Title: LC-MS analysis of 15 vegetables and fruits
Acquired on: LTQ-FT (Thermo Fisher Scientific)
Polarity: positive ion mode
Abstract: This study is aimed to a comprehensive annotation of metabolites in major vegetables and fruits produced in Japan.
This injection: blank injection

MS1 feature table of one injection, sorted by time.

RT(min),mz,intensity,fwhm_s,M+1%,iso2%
91.70,354.319,4.7e3,52,-,-
91.70,502.138,4.1e3,20,-,-
91.70,441.882,3.9e3,20,-,-
91.70,380.932,3.3e3,43,-,-
91.74,480.302,7.3e3,23,-,-
91.78,690.423,6.6e3,16,-,-
91.78,640.560,4.9e3,111,24,-
91.78,329.287,4.7e3,20,24,-
91.78,502.129,4.7e3,29,-,-
91.78,380.928,3.4e3,36,-,-
91.82,300.290,6.4e3,14,-,-
91.82,654.540,3.7e3,97,-,-
91.85,581.389,7.6e3,9,-,-
91.85,552.321,6.3e3,7,-,-
91.85,690.394,5.5e3,11,-,-
91.85,480.280,5.4e3,20,-,-
91.85,552.306,3.4e3,18,-,-
91.89,324.207,7.2e3,36,-,-
91.89,526.027,5.1e3,13,-,-
91.89,391.284,4.5e3,119,-,-
91.89,279.232,3.2e3,25,-,-
91.93,297.242,6.6e3,34,-,-
91.96,581.430,7.4e3,9,-,-
91.96,480.315,5.1e3,11,-,-
91.96,283.263,4.3e3,86,-,-
91.96,342.254,4.2e3,16,-,-
91.96,381.243,3.3e3,108,-,-
92.00,649.828,6.2e3,14,-,-
92.00,339.345,3.9e3,25,-,-
92.00,323.240,3.5e3,56,-,-
92.00,380.940,3.3e3,9,-,-
92.00,279.232,3.2e3,36,-,-
92.04,581.424,6.6e3,18,-,-
92.04,325.256,4.7e3,88,-,-
92.08,649.816,7.1e3,14,-,-
92.08,512.273,5.1e3,36,-,-
92.12,640.560,6.1e3,65,-,-
92.12,428.337,5.5e3,20,-,-
92.15,649.789,7.7e3,16,-,-
92.15,552.324,7.2e3,18,-,-
